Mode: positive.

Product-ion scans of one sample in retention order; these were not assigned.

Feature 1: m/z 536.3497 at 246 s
80.0542 / 25
89.0610 / 42
124.0799 / 16
133.0855 / 57
145.0911 / 18
177.1128 / 32
221.1423 / 16
419.2440 / 17
533.3087 / 100
534.3200 / 45

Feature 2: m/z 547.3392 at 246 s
80.0531 / 69
99.0804 / 60
133.0856 / 81
163.0265 / 50
177.1148 / 56
188.1003 / 87
235.7946 / 98
349.1728 / 62
545.2711 / 77
545.3230 / 100

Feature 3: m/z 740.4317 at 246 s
184.0725 / 100
399.1797 / 6
402.1878 / 6
412.2382 / 6
451.2755 / 6
622.3328 / 5
722.4282 / 9
737.4567 / 10
738.4160 / 11
740.4365 / 85

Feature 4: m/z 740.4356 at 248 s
184.0730 / 100
185.0763 / 15
263.0687 / 7
471.1948 / 13
553.2353 / 7
722.4256 / 7
736.4316 / 8
737.4255 / 16
738.4417 / 13
740.4360 / 33

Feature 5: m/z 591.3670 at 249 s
89.0593 / 79
133.0879 / 36
143.1073 / 43
151.0775 / 42
166.0910 / 33
199.1234 / 34
297.1747 / 37
535.2903 / 43
588.3351 / 63
589.3373 / 100

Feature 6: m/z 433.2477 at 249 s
125.0981 / 14
171.0983 / 8
189.1136 / 25
227.1281 / 55
245.1372 / 100
246.1353 / 9
397.2241 / 16
415.2337 / 50
416.2300 / 9
431.2356 / 23

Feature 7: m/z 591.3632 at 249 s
95.0515 / 48
124.0790 / 61
133.0869 / 67
167.1102 / 47
177.1128 / 62
365.1931 / 42
587.8314 / 61
588.3495 / 48
589.2936 / 100
589.3480 / 65

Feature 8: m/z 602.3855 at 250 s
89.0578 / 87
133.0849 / 100
146.0941 / 83
177.1108 / 77
188.1071 / 55
235.1607 / 62
471.1927 / 63
599.2732 / 49
599.3043 / 55
599.3505 / 59

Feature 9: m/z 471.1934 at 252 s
209.0545 / 21
227.0618 / 21
245.0659 / 29
245.1521 / 20
263.0782 / 29
267.1553 / 19
301.1032 / 25
435.2785 / 25
468.2693 / 31
471.1915 / 100

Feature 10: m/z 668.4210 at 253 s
133.0842 / 43
185.1232 / 43
327.1950 / 38
471.1958 / 75
649.3878 / 43
665.3492 / 80
665.4039 / 79
666.2911 / 38
666.3420 / 61
666.4209 / 100

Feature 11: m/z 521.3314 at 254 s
89.0606 / 13
133.0825 / 10
207.1406 / 7
223.1292 / 10
282.1730 / 8
501.3218 / 8
518.3120 / 19
518.8064 / 9
519.3237 / 100
519.3828 / 8

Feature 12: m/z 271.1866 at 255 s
107.0857 / 9
113.0953 / 11
118.0187 / 11
124.9925 / 8
150.1376 / 9
159.1154 / 11
177.0217 / 9
217.1874 / 9
227.0957 / 14
271.1873 / 100

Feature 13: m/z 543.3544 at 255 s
124.0840 / 60
127.0741 / 56
133.0897 / 76
177.1123 / 52
507.3701 / 55
540.3196 / 100
541.2165 / 50
541.2620 / 80
541.3152 / 78
541.6400 / 59

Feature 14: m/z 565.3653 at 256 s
87.0810 / 7
117.0905 / 6
133.0892 / 17
177.1099 / 13
184.0712 / 8
191.1237 / 9
293.1723 / 8
562.3494 / 12
563.3546 / 100
565.3658 / 74

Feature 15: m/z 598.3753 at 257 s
89.0600 / 34
127.0750 / 14
133.0865 / 16
238.1465 / 17
249.1449 / 16
453.2410 / 20
594.8403 / 17
595.3387 / 100
596.3329 / 27
596.3792 / 14

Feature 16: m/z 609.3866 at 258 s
89.0605 / 78
125.0970 / 41
133.0856 / 46
177.1139 / 50
189.1254 / 30
593.3580 / 33
606.3333 / 31
606.3822 / 59
607.3367 / 100
607.3828 / 60

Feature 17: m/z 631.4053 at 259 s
133.0848 / 57
177.1110 / 29
191.1291 / 29
321.1346 / 30
349.1599 / 34
628.3680 / 53
629.2859 / 38
629.3436 / 100
629.3998 / 44
629.6814 / 31

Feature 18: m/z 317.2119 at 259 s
107.0864 / 14
159.1141 / 14
171.1142 / 15
211.1470 / 24
253.1919 / 26
271.2079 / 18
283.1798 / 13
299.1764 / 17
310.1844 / 14
317.2136 / 100

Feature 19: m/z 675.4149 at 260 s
89.0595 / 64
133.0880 / 81
190.1176 / 47
219.1392 / 65
231.1597 / 45
235.1478 / 58
534.1486 / 49
672.3748 / 100
673.3488 / 67
673.3918 / 61

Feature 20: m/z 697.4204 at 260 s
89.0583 / 56
133.0849 / 44
237.1129 / 35
245.0670 / 36
306.1066 / 33
653.3464 / 40
694.3854 / 76
695.3017 / 43
695.3918 / 92
695.4207 / 100

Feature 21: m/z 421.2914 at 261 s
111.0698 / 7
279.1600 / 7
361.2361 / 9
403.2822 / 10
404.2134 / 7
404.2475 / 8
405.2583 / 7
419.2428 / 73
419.2747 / 55
421.2906 / 100

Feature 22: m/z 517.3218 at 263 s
175.1136 / 29
183.1027 / 45
465.2717 / 32
479.3060 / 33
503.3342 / 27
514.9715 / 45
515.2255 / 43
515.2694 / 60
515.3082 / 65
517.3203 / 100

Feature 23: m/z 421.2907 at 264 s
179.1468 / 6
184.0753 / 6
297.1420 / 4
361.1998 / 5
361.2383 / 8
387.1479 / 6
403.2696 / 7
419.2409 / 91
419.2734 / 46
421.2911 / 100

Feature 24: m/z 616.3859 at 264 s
133.0857 / 75
227.9297 / 76
245.9329 / 62
351.9596 / 42
393.9742 / 41
413.9791 / 40
475.9959 / 53
540.0082 / 100
558.0146 / 53
613.3221 / 45

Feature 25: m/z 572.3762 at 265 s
97.0643 / 54
115.0739 / 56
133.0886 / 50
147.1043 / 51
149.0927 / 54
153.0906 / 71
331.1588 / 52
510.2939 / 50
569.2603 / 82
569.3345 / 100

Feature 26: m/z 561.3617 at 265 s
124.0800 / 19
188.1047 / 18
361.2162 / 21
363.2080 / 20
387.2321 / 18
391.2160 / 21
507.3602 / 25
559.2830 / 34
559.3238 / 100
559.3905 / 31

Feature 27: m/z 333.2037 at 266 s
123.1156 / 14
151.0961 / 18
173.1327 / 15
175.0724 / 17
203.1058 / 19
215.1417 / 13
222.0783 / 12
331.1602 / 12
331.1885 / 21
333.2061 / 100

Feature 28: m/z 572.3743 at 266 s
89.0591 / 73
133.0829 / 68
137.0957 / 50
143.1083 / 47
144.1087 / 67
189.1189 / 46
389.2480 / 43
520.3142 / 44
553.3267 / 56
569.3413 / 100

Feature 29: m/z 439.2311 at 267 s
144.0779 / 7
159.1193 / 7
294.1195 / 13
312.1337 / 9
403.2428 / 7
406.9856 / 8
436.2775 / 26
437.2008 / 7
437.2571 / 33
439.2284 / 100

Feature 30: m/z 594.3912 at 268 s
89.0587 / 38
101.0601 / 24
227.1248 / 25
377.1859 / 24
437.2472 / 24
573.3420 / 33
591.3098 / 58
591.3521 / 100
592.3173 / 39
592.3572 / 21
